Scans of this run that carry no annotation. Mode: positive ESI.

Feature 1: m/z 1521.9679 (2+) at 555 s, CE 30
81.0699, 25 | 95.0855, 27 | 101.2094, 5 | 109.1012, 6 | 121.1013, 6 | 122.4058, 6 | 124.9378, 5 | 128.3500, 5 | 130.6648, 5 | 146.6053, 6 | 198.9739, 46 | 205.5242, 5 | 263.2347, 5 | 278.9408, 100 | 296.9504, 41 | 304.2035, 24 | 351.5100, 5 | 461.2022, 22 | 489.2364, 8 | 599.4969, 24 | 627.5312, 29 | 685.2373, 6 | 711.0134, 9 | 877.4331, 11 | 895.4469, 36 | 905.4696, 19 | 923.4816, 38 | 1196.5977, 7 | 1521.9661, 87 | 1820.9248, 6 | 2347.6235, 7

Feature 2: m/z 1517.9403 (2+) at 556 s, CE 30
85.8159, 3 | 87.6564, 2 | 115.2272, 3 | 159.9415, 2 | 168.6535, 3 | 182.6929, 3 | 197.2136, 3 | 198.9740, 4 | 260.9300, 4 | 278.9389, 19 | 300.9219, 11 | 304.2186, 14 | 321.9709, 3 | 461.2043, 18 | 463.2180, 3 | 585.3454, 3 | 585.9647, 3 | 597.1959, 36 | 599.2111, 18 | 619.1790, 20 | 621.1931, 10 | 712.0067, 4 | 797.4753, 3 | 846.0787, 2 | 879.4481, 4 | 899.4193, 57 | 901.4318, 57 | 1085.9103, 3 | 1201.4873, 3 | 1215.7155, 5 | 1237.6968, 6 | 1517.9396, 100

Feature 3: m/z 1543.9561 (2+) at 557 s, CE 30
121.1781, 5 | 164.9297, 5 | 198.9740, 6 | 226.7980, 5 | 260.9295, 8 | 278.9403, 19 | 300.9213, 9 | 304.2073, 24 | 349.2581, 5 | 461.2027, 24 | 489.2339, 7 | 559.3055, 5 | 592.0854, 5 | 597.1956, 43 | 619.1754, 39 | 625.2236, 32 | 647.2056, 6 | 899.4180, 74 | 927.4434, 72 | 1429.5784, 8 | 1543.9523, 100 | 1569.1755, 7

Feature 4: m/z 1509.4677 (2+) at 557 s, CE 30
81.0698, 40 | 92.5075, 10 | 95.0854, 14 | 98.9383, 10 | 107.4055, 11 | 164.6573, 12 | 191.2079, 10 | 198.9740, 40 | 215.9240, 11 | 274.9674, 16 | 278.9406, 100 | 294.3336, 13 | 296.9507, 49 | 304.2204, 44 | 461.2047, 15 | 599.5027, 18 | 601.5159, 13 | 627.5381, 16 | 871.6421, 10 | 877.4098, 15 | 895.4451, 22 | 899.4139, 13 | 901.4242, 13 | 1228.9084, 13 | 1495.9382, 18 | 1521.9694, 18 | 2251.6819, 13

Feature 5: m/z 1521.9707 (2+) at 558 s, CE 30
81.0701, 22 | 93.0699, 5 | 95.0855, 12 | 109.1012, 5 | 119.1150, 3 | 123.1172, 5 | 124.9374, 6 | 133.1012, 3 | 136.3426, 3 | 142.9478, 4 | 169.1167, 3 | 198.9742, 33 | 260.9289, 6 | 263.2372, 4 | 278.9409, 97 | 296.9508, 34 | 304.2080, 17 | 461.2028, 20 | 489.2330, 5 | 597.1937, 13 | 599.5075, 22 | 601.5195, 3 | 627.5347, 20 | 741.4420, 4 | 769.4778, 4 | 877.4311, 15 | 895.4513, 35 | 897.4591, 4 | 905.4583, 17 | 921.4612, 3 | 923.4727, 31 | 1521.9736, 100 | 2084.4646, 4 | 2156.7898, 3 | 2551.6216, 4

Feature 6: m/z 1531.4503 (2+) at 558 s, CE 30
74.9190, 12 | 81.1614, 14 | 101.2535, 11 | 114.8586, 14 | 132.7445, 14 | 278.9420, 14 | 304.2059, 65 | 316.0796, 13 | 386.9372, 14 | 461.2030, 27 | 515.2736, 13 | 597.1962, 81 | 619.1766, 49 | 899.4232, 100 | 900.4189, 23 | 901.4241, 63 | 927.4451, 49 | 1198.1444, 13 | 1467.0453, 17 | 1517.9454, 39 | 1518.9009, 26 | 1531.4348, 27 | 1543.9277, 58 | 1544.9415, 24 | 1991.9929, 15

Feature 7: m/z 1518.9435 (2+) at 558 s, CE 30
75.1578, 2 | 78.3203, 3 | 198.9740, 5 | 222.8840, 3 | 260.9294, 3 | 278.9411, 14 | 300.9236, 6 | 304.2036, 13 | 325.2163, 3 | 380.0018, 3 | 461.2020, 14 | 462.2038, 4 | 463.2157, 4 | 597.1959, 28 | 598.1991, 18 | 599.2106, 14 | 619.1772, 10 | 621.1948, 5 | 622.1940, 3 | 899.4158, 27 | 900.4213, 32 | 901.4356, 31 | 902.4379, 26 | 1238.6908, 6 | 1518.9423, 100 | 2520.3879, 4

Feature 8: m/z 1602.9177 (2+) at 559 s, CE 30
70.0433, 29 | 86.1275, 26 | 92.7920, 29 | 94.7629, 31 | 117.3110, 32 | 243.4767, 30 | 278.9424, 33 | 304.1881, 28 | 304.2216, 99 | 357.4369, 25 | 416.2420, 28 | 461.2019, 44 | 597.1945, 100 | 711.0453, 45 | 760.3125, 33 | 824.6503, 31 | 899.4223, 54 | 1141.1219, 33 | 1382.1372, 32 | 1488.9858, 31 | 1544.9596, 62 | 1710.8213, 29

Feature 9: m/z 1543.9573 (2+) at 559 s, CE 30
91.5402, 3 | 102.3252, 3 | 106.7436, 3 | 278.9409, 13 | 281.9879, 3 | 300.9193, 4 | 304.1918, 7 | 304.2307, 8 | 461.1999, 15 | 597.1958, 33 | 619.1727, 17 | 623.2081, 6 | 625.2220, 6 | 711.1422, 4 | 777.7167, 3 | 899.4210, 40 | 901.4393, 6 | 925.4263, 7 | 927.4440, 42 | 1134.8571, 4 | 1241.7151, 5 | 1263.6975, 4 | 1337.7574, 4 | 1543.9565, 100

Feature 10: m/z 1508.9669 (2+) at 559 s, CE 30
91.4777, 13 | 94.1090, 12 | 108.0137, 12 | 117.6628, 13 | 117.6722, 13 | 132.7343, 13 | 202.8598, 12 | 262.6980, 12 | 264.8655, 12 | 274.9673, 16 | 278.9396, 100 | 296.9504, 16 | 304.2123, 71 | 601.5156, 16 | 711.0034, 17 | 897.4581, 20 | 2581.2202, 14

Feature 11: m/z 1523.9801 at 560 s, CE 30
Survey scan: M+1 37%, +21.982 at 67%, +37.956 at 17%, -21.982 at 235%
76.5502, 10 | 81.0698, 24 | 82.6673, 8 | 90.8798, 9 | 95.0853, 11 | 111.0816, 10 | 116.6893, 12 | 118.8126, 9 | 124.9373, 15 | 155.1554, 10 | 175.0505, 10 | 198.9745, 51 | 274.9694, 15 | 278.9402, 83 | 296.9495, 15 | 304.2233, 32 | 896.4454, 16 | 897.4399, 16 | 923.4889, 14 | 924.4683, 11 | 1523.9740, 100

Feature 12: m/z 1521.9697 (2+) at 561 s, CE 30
81.0698, 23 | 93.0693, 4 | 94.6914, 4 | 95.0855, 22 | 107.0854, 4 | 118.2870, 4 | 121.2656, 4 | 123.1164, 7 | 124.9384, 5 | 133.1017, 5 | 149.1324, 4 | 198.9746, 30 | 238.9894, 5 | 278.9407, 100 | 296.9515, 35 | 304.1948, 18 | 461.2030, 7 | 556.7424, 4 | 597.1844, 5 | 599.5054, 16 | 601.5202, 6 | 625.5195, 8 | 627.5381, 30 | 769.4721, 4 | 877.4219, 14 | 879.4539, 5 | 895.4508, 29 | 897.4532, 6 | 905.4577, 16 | 921.4500, 7 | 923.4831, 36 | 1521.9791, 97 | 1583.9003, 5 | 1830.5660, 5 | 2091.6326, 5

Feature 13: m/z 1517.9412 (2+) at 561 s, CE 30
70.4094, 5 | 71.3209, 5 | 71.4701, 4 | 92.5952, 5 | 130.9735, 5 | 208.1440, 5 | 278.9402, 10 | 300.9222, 6 | 304.1994, 18 | 393.5514, 5 | 461.2021, 8 | 597.1983, 39 | 599.2115, 27 | 619.1736, 10 | 621.1964, 6 | 899.4158, 57 | 901.4374, 50 | 1517.9470, 100

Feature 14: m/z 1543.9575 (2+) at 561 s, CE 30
80.7172, 3 | 115.6831, 3 | 135.2541, 5 | 260.9292, 4 | 278.9412, 15 | 300.9224, 5 | 304.2159, 17 | 320.3643, 4 | 331.2362, 4 | 461.2028, 5 | 597.1976, 30 | 599.2117, 4 | 619.1780, 19 | 623.2112, 5 | 625.2239, 8 | 899.4199, 44 | 901.4249, 19 | 925.4266, 20 | 927.4417, 32 | 1263.7039, 4 | 1543.9569, 100 | 2010.2729, 4

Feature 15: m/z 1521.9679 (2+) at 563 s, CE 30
81.0696, 10 | 93.0701, 7 | 95.0856, 11 | 110.9701, 6 | 198.9743, 10 | 242.9001, 6 | 278.9403, 63 | 296.9499, 32 | 304.1917, 15 | 444.7791, 6 | 489.2330, 8 | 599.4985, 14 | 601.5179, 11 | 625.5198, 11 | 627.5363, 9 | 773.5221, 6 | 839.1916, 7 | 877.4297, 9 | 895.4429, 9 | 897.4648, 7 | 921.4503, 9 | 923.4641, 24 | 1010.6624, 6 | 1521.9703, 100

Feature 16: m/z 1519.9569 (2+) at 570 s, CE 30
167.5959, 5 | 168.8757, 5 | 198.9735, 6 | 218.0302, 5 | 235.5713, 4 | 260.9295, 7 | 268.5279, 4 | 278.9403, 26 | 279.0515, 4 | 300.9221, 10 | 304.1885, 8 | 304.2290, 9 | 461.2031, 18 | 463.2206, 18 | 597.1926, 21 | 599.2106, 43 | 619.1757, 8 | 621.1884, 27 | 854.7444, 5 | 901.4343, 95 | 1239.7130, 7 | 1519.9467, 100

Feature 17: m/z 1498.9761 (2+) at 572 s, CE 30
75.7654, 4 | 78.3031, 4 | 81.0700, 15 | 82.3391, 3 | 83.0857, 4 | 88.6422, 4 | 93.0701, 4 | 95.0855, 16 | 97.1011, 6 | 109.1016, 6 | 135.1165, 5 | 198.9743, 35 | 218.6465, 4 | 224.2368, 4 | 256.9638, 4 | 274.9685, 4 | 278.9404, 87 | 296.9516, 31 | 304.1825, 6 | 304.2243, 19 | 461.2021, 8 | 463.2180, 7 | 493.2225, 3 | 545.2410, 3 | 599.2103, 4 | 601.5210, 33 | 602.5192, 21 | 712.6120, 8 | 743.4568, 5 | 879.4525, 21 | 880.4456, 13 | 897.4647, 44 | 898.4648, 34 | 900.4345, 4 | 1498.9747, 100

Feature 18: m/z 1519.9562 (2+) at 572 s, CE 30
95.9321, 3 | 168.8779, 4 | 184.6259, 2 | 198.9747, 5 | 278.9410, 13 | 300.9230, 4 | 304.1888, 5 | 304.2285, 7 | 340.9515, 3 | 461.2037, 10 | 463.2181, 15 | 577.2197, 3 | 597.1968, 21 | 599.2109, 33 | 619.1744, 11 | 621.1958, 23 | 651.5921, 3 | 712.3863, 4 | 799.4852, 4 | 899.4147, 6 | 901.4342, 78 | 903.4601, 3 | 1239.7194, 6 | 1519.9569, 100 | 1938.5914, 3

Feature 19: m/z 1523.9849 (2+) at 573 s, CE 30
70.1775, 5 | 78.2675, 5 | 81.0702, 11 | 89.8028, 5 | 95.0858, 11 | 108.3205, 5 | 109.1013, 6 | 117.1705, 5 | 121.3384, 5 | 123.1170, 5 | 154.1453, 5 | 164.7595, 6 | 176.9931, 5 | 198.9746, 24 | 278.9396, 75 | 296.9515, 29 | 304.2103, 31 | 463.2196, 9 | 511.8242, 5 | 601.5172, 20 | 627.5312, 20 | 713.1653, 8 | 879.4424, 8 | 897.4642, 33 | 905.4609, 11 | 923.4739, 34 | 1523.9851, 100 | 2212.9387, 6

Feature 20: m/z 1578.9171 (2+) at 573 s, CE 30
71.4370, 13 | 81.2402, 15 | 204.9492, 17 | 278.9432, 22 | 288.7367, 15 | 304.1941, 52 | 304.2346, 28 | 319.9641, 14 | 374.0894, 15 | 597.1966, 24 | 599.2195, 16 | 712.8709, 24 | 901.4360, 100 | 902.4308, 81 | 1520.9359, 63 | 1578.8938, 80 | 1628.5670, 20 | 2359.4045, 22

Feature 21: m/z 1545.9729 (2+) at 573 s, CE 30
75.3457, 5 | 83.0033, 5 | 88.3044, 5 | 150.8525, 6 | 219.6058, 5 | 264.3628, 5 | 278.9405, 7 | 300.9199, 6 | 304.2010, 22 | 347.7435, 6 | 461.2009, 8 | 597.1913, 24 | 599.2034, 22 | 625.2198, 10 | 647.2130, 6 | 689.6864, 6 | 711.0510, 8 | 901.4377, 50 | 927.4422, 45 | 1187.9750, 5 | 1545.9639, 100 | 1819.5276, 7 | 2419.6567, 6

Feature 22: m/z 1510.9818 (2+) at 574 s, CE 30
81.0696, 20 | 85.0657, 15 | 92.6231, 14 | 96.1740, 14 | 198.9742, 29 | 242.6749, 14 | 254.9508, 13 | 278.9409, 100 | 304.1972, 61 | 308.0216, 16 | 879.4305, 23 | 897.4609, 15 | 1157.3573, 17 | 1358.9648, 15 | 1520.9698, 18 | 1641.0574, 14 | 2448.6963, 17

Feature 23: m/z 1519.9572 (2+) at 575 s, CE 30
96.8230, 3 | 103.5721, 3 | 117.7947, 4 | 197.5314, 4 | 198.9745, 3 | 204.0201, 3 | 278.9426, 23 | 279.6543, 4 | 300.9239, 5 | 304.1926, 8 | 361.0552, 3 | 457.7810, 3 | 461.2017, 5 | 463.2177, 14 | 597.1944, 23 | 599.2164, 27 | 619.1799, 7 | 621.1932, 22 | 704.2358, 5 | 879.4507, 6 | 881.5608, 4 | 899.4137, 13 | 901.4322, 100 | 903.4401, 13 | 1135.9241, 4 | 1217.7388, 5 | 1221.0435, 4 | 1237.7245, 4 | 1482.1420, 4 | 1519.9572, 95 | 1604.0231, 4

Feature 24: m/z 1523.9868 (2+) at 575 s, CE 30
79.0544, 5 | 81.0701, 18 | 95.0857, 15 | 109.1009, 5 | 124.9375, 3 | 169.2420, 3 | 169.3261, 4 | 176.9938, 4 | 198.9739, 32 | 258.7867, 3 | 262.4647, 3 | 278.9410, 87 | 296.9507, 40 | 304.2029, 19 | 438.5200, 3 | 447.4387, 3 | 461.2021, 7 | 463.2171, 5 | 599.2056, 4 | 599.5031, 4 | 601.5194, 19 | 625.2271, 4 | 627.5344, 32 | 628.5301, 4 | 629.5472, 5 | 769.4667, 6 | 879.4479, 15 | 895.4457, 4 | 897.4641, 33 | 905.4541, 17 | 923.4797, 41 | 1523.9873, 100 | 1582.4268, 4 | 1953.6293, 4

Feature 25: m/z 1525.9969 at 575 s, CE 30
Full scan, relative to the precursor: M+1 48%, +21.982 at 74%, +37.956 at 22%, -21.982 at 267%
76.7065, 10 | 81.0699, 21 | 83.0858, 11 | 93.0696, 12 | 95.0861, 12 | 104.2100, 12 | 117.3233, 9 | 124.1933, 13 | 170.1288, 12 | 198.9742, 42 | 220.1050, 10 | 274.9706, 26 | 278.9400, 90 | 296.9500, 16 | 303.2265, 11 | 304.1860, 23 | 304.2273, 38 | 319.6948, 11 | 344.0704, 11 | 351.6817, 10 | 711.0641, 15 | 898.4585, 18 | 906.4712, 11 | 1525.9968, 100

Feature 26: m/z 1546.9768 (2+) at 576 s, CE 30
79.2334, 5 | 99.5209, 4 | 198.9752, 9 | 260.9305, 7 | 278.9405, 21 | 300.9229, 16 | 304.2156, 20 | 406.8387, 4 | 461.2035, 19 | 463.2182, 9 | 489.2349, 7 | 495.2508, 5 | 597.1957, 30 | 598.1895, 6 | 599.2095, 24 | 619.1788, 8 | 621.1842, 8 | 625.2263, 18 | 647.2130, 7 | 648.2087, 5 | 825.5056, 5 | 901.4241, 27 | 902.4285, 20 | 927.4391, 30 | 928.4464, 21 | 1546.9717, 100 | 1711.7167, 5 | 1787.2743, 6 | 2461.4575, 5

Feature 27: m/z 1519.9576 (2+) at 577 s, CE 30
78.0395, 5 | 115.1534, 5 | 125.7484, 4 | 133.3406, 4 | 198.9724, 5 | 278.9410, 9 | 294.7992, 5 | 300.9222, 5 | 304.2188, 25 | 368.7406, 5 | 371.6423, 5 | 405.3873, 5 | 463.2189, 7 | 597.1979, 8 | 599.2071, 24 | 621.1953, 8 | 711.0891, 5 | 899.4167, 7 | 901.4384, 73 | 903.4446, 5 | 1519.9587, 100

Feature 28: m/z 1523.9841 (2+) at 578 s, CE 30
70.2750, 3 | 81.0701, 16 | 83.0857, 5 | 93.0699, 6 | 95.0856, 21 | 109.1009, 5 | 109.3989, 4 | 121.1006, 4 | 123.1171, 5 | 124.9382, 5 | 136.4639, 4 | 149.1325, 5 | 183.5801, 4 | 198.9747, 41 | 213.5853, 4 | 260.9305, 6 | 278.9403, 95 | 296.2923, 4 | 296.9510, 36 | 304.2047, 20 | 461.2026, 9 | 488.5474, 5 | 599.5017, 5 | 601.5192, 22 | 627.5357, 44 | 628.5386, 22 | 877.4498, 4 | 879.4514, 19 | 895.4385, 6 | 897.4613, 34 | 905.4630, 16 | 923.4713, 18 | 925.4854, 6 | 982.3001, 5 | 1523.9915, 100 | 1610.7283, 5

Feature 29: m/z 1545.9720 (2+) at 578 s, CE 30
89.9877, 4 | 123.6105, 4 | 193.8765, 4 | 204.5189, 4 | 260.9317, 6 | 278.9404, 8 | 300.9211, 7 | 304.2171, 23 | 461.2022, 9 | 552.6447, 4 | 591.6138, 4 | 597.1959, 17 | 599.2097, 15 | 619.1799, 8 | 621.1940, 8 | 625.2244, 16 | 899.4138, 5 | 901.4369, 41 | 927.4489, 53 | 929.4636, 8 | 1265.7157, 4 | 1545.9688, 100

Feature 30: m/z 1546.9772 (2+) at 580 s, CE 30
111.4264, 6 | 184.9819, 6 | 278.9415, 21 | 304.1964, 25 | 461.2041, 9 | 583.5754, 8 | 597.1968, 21 | 598.1962, 9 | 599.2105, 9 | 619.1764, 12 | 625.2321, 7 | 718.7876, 7 | 858.2064, 6 | 901.4360, 14 | 902.4373, 10 | 927.4428, 22 | 928.4457, 22 | 1244.7642, 7 | 1546.9741, 100

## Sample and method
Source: Homo sapiens
MS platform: Thermo Q Exactive HF hybrid Orbitrap
Treatment: fatty acid supplementation
Mass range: highmz
Genotype: wild type
Time: 12 days
Material: iPSC-derived cardiomyocytes
Method: reversed phase C18, positive mode
Dataset: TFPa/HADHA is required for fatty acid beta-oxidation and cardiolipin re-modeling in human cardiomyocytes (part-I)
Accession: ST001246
